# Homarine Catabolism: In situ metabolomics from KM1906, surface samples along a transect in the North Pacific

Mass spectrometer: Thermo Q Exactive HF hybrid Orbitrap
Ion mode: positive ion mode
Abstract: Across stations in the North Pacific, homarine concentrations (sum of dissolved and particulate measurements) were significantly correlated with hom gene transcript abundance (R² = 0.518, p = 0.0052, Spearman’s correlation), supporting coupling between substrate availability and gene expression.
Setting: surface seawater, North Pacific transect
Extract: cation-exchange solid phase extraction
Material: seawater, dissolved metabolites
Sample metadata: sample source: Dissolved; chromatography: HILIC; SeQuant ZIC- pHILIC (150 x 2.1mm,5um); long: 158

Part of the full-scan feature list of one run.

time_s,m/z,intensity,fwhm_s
1284,313.996,2.1e4,11
1284,198.149,1.8e4,30
1284,198.950,1.7e4,33
1284,255.116,1.6e4,22
1285,280.900,2.7e4,15
1285,304.937,2.4e4,117
1285,496.872,2.3e4,70
1285,122.097,1.9e4,41
1285,233.122,1.8e4,51
1285,130.065,1.5e4,8
1285,416.374,1.5e4,4
1285,209.154,1.5e4,12
1286,274.894,3.2e4,202
1286,343.296,2.6e4,123
1286,333.056,2.3e4,30
1286,100.051,2.0e4,44
1286,195.088,1.9e4,19
1286,119.062,1.8e4,23
1286,362.928,1.6e4,9
1286,84.045,1.6e4,21
1286,143.011,1.5e4,40
1287,227.262,2.0e4,24
1287,125.091,1.8e4,21
1288,335.979,1.7e4,45
1290,322.867,2.0e4,63
1290,178.903,1.8e4,30
1290,182.027,1.6e4,13
1290,274.274,1.5e4,42
1290,182.165,1.5e4,20
1291,338.870,1.8e4,54
1291,60.058,1.6e4,30
1292,301.885,1.5e4,9
1292,172.097,1.5e4,21
1293,313.984,1.6e4,9
1293,164.107,1.6e4,7
1294,202.144,1.8e4,20
1294,179.064,1.6e4,16
1294,125.108,1.5e4,7
1295,352.922,1.8e4,20
1295,457.880,1.5e4,18
1295,193.002,1.5e4,10
1296,298.902,1.5e4,7
1297,61.049,1.8e4,84
1297,304.176,1.6e4,12
1300,374.904,5.5e4,102
1301,452.881,7.1e4,142
1301,233.968,1.4e4,20
1302,78.956,4.7e4,216
1302,438.842,3.6e4,34
1302,105.043,3.2e4,15
1302,280.911,2.4e4,31
1302,188.128,1.9e4,71
1302,422.870,4.7e4,129
1302,265.177,2.0e4,17
1304,299.943,1.5e4,26
1307,184.920,2.7e4,29
1307,140.107,1.5e4,15
1308,536.864,3.1e4,29
1308,290.884,1.9e4,26
1308,302.881,1.6e4,24
1309,217.950,2.2e4,144
1309,397.916,2.0e4,4
1310,96.045,8.4e4,11
1310,85.052,6.3e4,9
1310,226.937,3.5e4,25
1310,121.051,2.8e4,6
1310,261.144,2.7e4,12
1310,211.062,2.1e4,15
1310,136.062,2.0e4,9
1310,238.898,1.8e4,27
1310,204.913,1.7e4,30
1310,167.154,1.6e4,29
1311,220.926,7.8e4,233
1311,296.918,6.0e4,37
1311,142.061,5.5e4,135
1311,264.890,2.2e4,10
1311,187.945,1.7e4,9
1311,150.128,1.6e4,8
1312,300.885,7.0e4,215
1312,274.937,3.2e4,27
1312,292.909,2.1e4,9
1312,105.070,2.0e4,8
1312,266.915,1.5e4,6
1313,119.040,4.6e4,42
1313,318.901,4.6e4,11
1313,120.024,3.2e4,34
1313,100.025,2.1e4,109
1313,296.927,1.8e4,82
1313,67.042,1.8e4,35
1313,287.179,1.7e4,6
1314,340.883,4.3e4,25
1314,277.099,4.1e4,10
1314,212.936,4.0e4,26
1314,176.093,3.3e4,158
1314,402.883,3.3e4,23
1314,198.001,3.2e4,6
1314,378.863,2.7e4,7
1314,124.042,2.7e4,18
1314,506.852,2.1e4,19
1314,103.087,2.1e4,56
